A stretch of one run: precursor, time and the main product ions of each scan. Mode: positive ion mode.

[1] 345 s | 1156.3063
184.075	35
666.484	25
703.579	54
704.578	57
725.523	26
725.558	100
726.570	65
778.542	55
802.542	22
803.540	33
831.576	47
852.570	23
1104.325	32
1126.287	33

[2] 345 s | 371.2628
71.088	2
93.074	2
104.108	2
111.044	2
118.920	4
136.928	3
162.946	29
184.076	2
222.018	7
252.154	2
264.268	17
294.207	3
362.259	33
371.264	100

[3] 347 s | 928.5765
651.532	100
911.560	18

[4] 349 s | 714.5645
184.073	31
520.504	2
542.490	18
573.486	42
666.481	31
703.570	100
704.578	4

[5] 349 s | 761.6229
184.073	25
703.572	100
761.615	20

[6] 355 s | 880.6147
603.531	100
863.559	14

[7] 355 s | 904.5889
341.304	6
627.532	100
887.561	16
904.588	18

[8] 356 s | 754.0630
184.073	45
500.317	13
502.321	16
568.510	13
569.507	22
570.512	62
693.502	21
694.503	100
703.566	11
725.558	14
728.519	13
729.515	13
729.588	17
751.571	29

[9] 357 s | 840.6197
184.073	15
782.566	100

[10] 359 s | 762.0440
184.074	5
475.801	2
478.323	3
500.309	3
502.328	3
528.518	2
573.475	3
621.486	6
703.572	7
732.524	3
736.048	2
736.601	2
740.577	2
762.041	100

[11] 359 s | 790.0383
184.074	13
568.507	8
604.544	7
627.528	20
645.488	11
692.500	24
729.594	5
731.600	12
732.550	21
751.569	79
752.573	6
763.451	11
769.468	7
790.046	100

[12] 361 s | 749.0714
184.071	5
185.079	1
346.009	2
528.515	2
529.522	1
546.514	1
546.539	2
547.521	4
616.156	1
719.523	6
727.600	4
744.584	2
746.685	2
749.061	100

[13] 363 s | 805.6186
146.982	1
184.073	24
600.505	1
621.485	2
622.489	5
645.486	1
732.555	2
745.472	1
746.480	7
769.478	1
782.572	4
787.607	1
805.614	100

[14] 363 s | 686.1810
207.031	6
223.063	13
266.999	6
281.050	29
297.080	11
341.016	5
355.069	69
371.101	40
373.080	4
429.089	15
447.097	2
669.146	2
686.178	100

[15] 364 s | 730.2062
125.000	3
184.073	100
185.077	11
712.581	3

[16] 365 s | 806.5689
86.098	1
125.000	3
166.062	1
184.072	23
184.857	2
184.962	1
185.064	1
185.167	1
478.327	1
496.338	2
550.326	1
623.500	1
803.992	6
806.562	100

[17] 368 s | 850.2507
223.064	4
267.000	6
281.051	12
297.083	4
341.018	14
355.070	48
371.102	35
429.089	19
445.120	23
503.107	7
519.138	4
577.125	3
815.212	19
850.248	100

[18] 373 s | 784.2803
125.000	3
184.074	100
185.077	28
186.078	10
782.071	3

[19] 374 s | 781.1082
146.981	17
184.073	70
185.077	5
575.499	25
576.505	17
597.482	91
598.486	61
721.476	100
722.477	92
758.569	37
759.569	27
760.570	27
761.577	15

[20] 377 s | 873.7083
184.072	13
758.565	100
785.562	3
785.598	2
786.591	19

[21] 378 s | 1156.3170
184.074	2
746.590	2
758.562	19
759.565	22
760.572	8
761.568	3
777.563	1
782.572	2
784.584	4
784.602	1
785.577	6
806.565	2
808.589	2
1156.313	100

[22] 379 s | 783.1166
125.000	3
184.074	100
185.077	7
758.568	4
759.572	3
780.553	4
781.552	5

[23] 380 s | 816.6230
184.073	24
675.531	3
758.566	100
808.579	3

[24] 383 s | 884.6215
184.074	20
784.586	26
785.585	88
840.545	2
884.608	100

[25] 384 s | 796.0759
184.073	100
601.516	2
606.554	3
623.498	11
624.502	7
747.495	13
748.493	9
784.581	87
785.586	72
786.590	3
790.565	2
794.029	3
796.073	24

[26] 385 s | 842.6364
184.073	12
784.584	100
842.634	23

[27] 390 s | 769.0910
125.000	4
184.073	100
185.076	24
186.078	9
579.531	3
627.522	5
694.514	3
731.604	9
753.585	14

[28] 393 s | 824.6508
184.073	36
185.078	4
766.573	100

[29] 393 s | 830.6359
184.073	16
647.498	8
743.576	10
771.491	8
772.582	100

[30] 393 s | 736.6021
125.000	3
184.073	100
185.076	41
186.078	18
359.257	2
734.221	3

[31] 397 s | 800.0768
125.000	4
184.073	100
185.077	13
186.078	2
772.598	2
784.571	2
797.037	3

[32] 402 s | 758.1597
125.000	2
184.073	100
185.076	3

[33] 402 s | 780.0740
184.073	100
478.331	26
479.334	11
504.350	30
505.350	13
577.520	12
578.523	9
596.545	6
638.933	4
639.536	19
651.943	13
666.281	7
740.466	5
760.587	18

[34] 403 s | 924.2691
223.065	2
267.000	3
281.051	5
297.083	2
341.019	8
355.070	26
371.102	21
415.049	1
429.087	20
445.120	15
503.109	3
519.138	3
889.230	12
924.267	100

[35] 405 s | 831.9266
184.073	100
185.076	6
648.558	6
744.579	21
758.616	7
772.554	23
772.581	8
773.484	10
773.603	23
786.598	9
810.598	44
811.610	60
812.592	8
813.677	5

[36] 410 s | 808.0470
184.073	45
185.075	5
603.530	2
625.510	7
749.510	6
786.597	64
787.603	100
788.601	42

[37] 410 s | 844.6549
184.072	13
786.599	100

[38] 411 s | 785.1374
125.000	4
184.073	100
185.076	7
760.576	4
761.569	2
782.554	5
783.574	4

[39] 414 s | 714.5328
280.305	3
293.283	4
325.279	2
337.274	44
339.287	1
378.278	22
390.275	1
448.285	1
460.283	6
555.508	1
573.525	11
573.551	1
696.531	2
714.540	100

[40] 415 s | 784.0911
124.998	3
184.073	100
185.074	7
780.547	4
782.576	3

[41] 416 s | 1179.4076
184.073	6
782.594	3
784.582	3
786.599	100
787.603	11
808.573	6
812.610	4
836.600	4
836.627	2

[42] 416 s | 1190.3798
184.072	8
625.526	3
749.516	7
774.597	3
784.590	8
786.597	90
787.599	24
788.596	12
808.581	100
809.560	4
809.593	5
811.585	3
1117.681	3
1173.762	3

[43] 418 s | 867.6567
184.074	4
341.306	5
627.534	86
726.578	2
764.461	11
768.554	100
784.583	4
807.502	37
809.609	39
867.649	53

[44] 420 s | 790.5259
164.009	3
184.073	59
185.078	16
186.076	19
187.083	4
605.551	99
627.536	4
649.517	26
731.489	11
732.564	5
744.577	4
746.602	4
747.495	19
790.526	100

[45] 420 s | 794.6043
184.073	16
653.549	42
794.597	100

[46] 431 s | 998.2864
223.064	2
267.000	2
281.052	7
297.083	1
341.018	7
355.070	21
371.102	23
415.038	1
429.089	18
445.120	15
503.107	9
519.140	3
963.249	14
998.286	100

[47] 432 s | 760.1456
125.000	3
184.073	100
185.077	2
741.625	2

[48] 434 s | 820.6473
184.073	36
579.532	2
580.537	10
721.555	7
760.505	2
761.533	3
762.600	100

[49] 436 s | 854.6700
184.073	11
794.615	3
796.620	100
854.668	24

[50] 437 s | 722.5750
579.533	10
580.535	15
581.540	100

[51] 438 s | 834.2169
223.064	3
266.998	4
281.051	7
297.080	3
341.017	4
355.070	26
371.101	26
429.089	9
445.120	10
650.585	5
651.583	3
774.576	4
775.580	4
834.215	100

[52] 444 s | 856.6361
184.073	11
796.634	2
797.623	1
798.633	28
856.640	100

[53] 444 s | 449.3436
59.064	34
86.101	2
162.950	11
222.019	12
250.252	9
350.356	5
410.304	20
419.310	100
419.815	3
449.341	48

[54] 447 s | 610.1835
73.048	1
147.065	3
221.084	13
266.999	13
281.051	14
326.967	3
355.070	66
371.100	3
400.985	8
415.035	6
489.055	3
575.505	1
577.127	3
610.183	100

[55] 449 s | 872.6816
184.072	14
814.629	100

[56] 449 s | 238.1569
84.081	28
84.093	23
112.049	12
137.036	19
154.098	17
155.082	21
182.082	10
196.107	41
196.143	18
196.154	11
196.921	14
221.135	11
221.151	15
238.157	100

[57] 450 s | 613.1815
221.082	3
222.086	3
266.998	3
267.998	3
268.992	3
282.053	2
283.050	2
355.067	6
356.071	11
357.067	16
358.067	13
403.982	2
580.123	3
613.180	100

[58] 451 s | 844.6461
182.163	4
184.073	12
659.589	4
661.554	8
664.622	8
682.641	17
785.543	36
786.600	100

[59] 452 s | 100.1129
53.041	4
55.058	100
83.088	84
100.115	79

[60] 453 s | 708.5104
439.204	7
495.266	26
551.329	34
607.390	50
663.453	100
708.511	100

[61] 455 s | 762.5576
83.087	1
100.113	10
184.074	5
439.203	1
495.266	5
551.327	7
607.391	13
663.452	29
760.124	2
762.557	100

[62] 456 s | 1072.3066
221.086	1
266.999	1
281.051	5
297.083	1
341.019	4
355.070	18
371.101	19
429.089	13
445.120	14
503.106	7
519.139	3
577.124	2
1037.270	14
1072.305	100

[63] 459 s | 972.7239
264.269	9
612.606	8
630.618	70
648.627	12
787.659	2
792.677	6
810.677	3
912.659	12
954.723	75
969.620	2
972.731	100

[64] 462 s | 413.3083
100.112	1
162.948	15
166.075	2
184.079	2
222.020	6
264.265	6
294.197	1
301.146	3
404.308	28
413.311	100

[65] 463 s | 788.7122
125.000	5
184.073	100
185.076	39
770.660	17
786.148	7

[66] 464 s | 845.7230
184.073	17
787.591	2
787.667	100
845.717	21

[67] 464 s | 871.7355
184.073	17
813.683	100
871.735	16

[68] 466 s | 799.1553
184.073	88
185.073	4
626.581	18
627.579	12
750.575	37
751.575	28
769.604	5
777.629	3
780.665	3
784.576	4
784.594	4
787.668	100
788.668	89
799.149	51

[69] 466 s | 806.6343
184.073	33
361.273	91
387.289	24
389.306	8
392.291	6
415.320	14
420.324	11
446.338	74
484.284	9
665.584	100
747.493	7
748.621	14
777.108	7
788.588	7

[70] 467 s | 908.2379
223.063	2
266.998	3
281.051	6
297.082	2
341.018	6
355.069	21
371.101	23
429.089	11
445.119	15
503.109	2
519.135	2
521.118	1
850.665	6
908.236	100

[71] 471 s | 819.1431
184.073	42
185.072	6
652.605	6
655.636	7
760.561	7
760.612	12
764.587	5
776.581	13
777.606	17
800.656	5
801.684	15
802.685	18
814.689	9
819.152	100

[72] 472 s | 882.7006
184.072	8
464.337	2
824.650	100
882.693	26

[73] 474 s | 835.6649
652.598	11
776.591	21
832.993	1
835.662	100

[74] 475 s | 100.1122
53.043	4
55.058	100
83.088	72
100.115	67

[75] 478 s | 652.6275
59.063	13
337.274	7
355.286	24
355.319	4
379.282	11
435.342	5
491.408	3
519.435	9
547.458	4
547.480	7
575.495	5
603.534	6
634.607	4
652.630	100

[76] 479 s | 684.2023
147.066	3
207.032	5
221.084	10
267.000	4
281.051	7
295.103	3
324.988	1
341.018	32
355.070	23
400.985	5
429.089	51
475.004	1
489.054	2
684.201	100

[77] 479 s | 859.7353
184.073	18
801.682	100
859.722	35

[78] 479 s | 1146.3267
266.999	1
281.052	4
297.080	1
341.018	4
355.070	14
371.101	13
429.088	12
445.122	10
503.107	4
519.141	2
577.128	1
889.236	1
1111.287	13
1146.325	100

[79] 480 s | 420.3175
118.919	3
149.023	4
150.023	4
162.948	20
171.138	5
222.019	6
264.270	11
313.004	7
325.038	13
337.198	6
367.331	4
403.155	3
411.316	25
420.320	100

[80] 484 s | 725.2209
59.063	30
184.069	11
335.130	25
542.491	42
626.585	7
626.613	7
643.507	25
643.533	57
643.594	28
665.165	7
666.482	35
725.228	100

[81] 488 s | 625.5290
59.063	17
88.113	1
221.085	3
257.109	2
257.118	2
607.600	5
607.634	3
608.547	1
625.529	100

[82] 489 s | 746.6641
100.112	21
184.072	55
262.248	13
263.257	5
264.272	5
282.276	14
605.540	12
611.592	7
628.606	18
629.607	99
646.604	6
647.614	42
744.220	5
746.668	100

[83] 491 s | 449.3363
59.063	61
79.058	2
146.972	2
162.944	2
162.953	2
206.044	3
322.180	5
350.341	9
410.333	22
410.823	11
419.336	30
428.826	4
428.849	5
449.337	100

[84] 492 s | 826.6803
184.073	28
654.616	13
778.604	31
815.698	92
816.710	2
826.670	100

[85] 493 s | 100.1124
53.042	6
55.058	100
83.088	74
100.115	68

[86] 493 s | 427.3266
93.068	1
118.924	1
136.934	1
162.947	12
165.092	1
184.074	3
222.018	3
262.985	1
264.269	9
406.341	2
410.170	1
412.320	1
418.322	19
427.327	100

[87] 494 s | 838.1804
632.632	2
654.614	63
655.616	10
778.607	100
779.610	33
838.182	20

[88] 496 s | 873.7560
184.073	15
786.602	2
815.698	100
873.748	18

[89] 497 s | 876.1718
184.073	34
630.477	4
654.622	4
778.569	4
778.615	9
779.615	5
815.702	6
816.604	19
817.702	20
837.679	37
838.686	22
845.157	7
846.163	31
876.174	100

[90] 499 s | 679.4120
262.250	5
399.117	5
455.181	16
511.243	100
567.304	38
616.601	18
619.191	3
623.368	41
634.612	8
661.642	3

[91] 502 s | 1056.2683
266.993	1
281.052	3
330.291	1
341.014	4
355.070	16
371.101	21
429.094	10
445.120	14
519.143	2
837.676	3
900.660	4
996.616	1
1004.138	1
1056.274	100

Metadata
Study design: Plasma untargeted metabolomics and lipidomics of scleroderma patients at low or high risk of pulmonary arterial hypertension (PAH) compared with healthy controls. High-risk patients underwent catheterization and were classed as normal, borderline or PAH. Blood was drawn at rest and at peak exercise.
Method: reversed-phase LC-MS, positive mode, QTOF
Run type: pooled QC
Data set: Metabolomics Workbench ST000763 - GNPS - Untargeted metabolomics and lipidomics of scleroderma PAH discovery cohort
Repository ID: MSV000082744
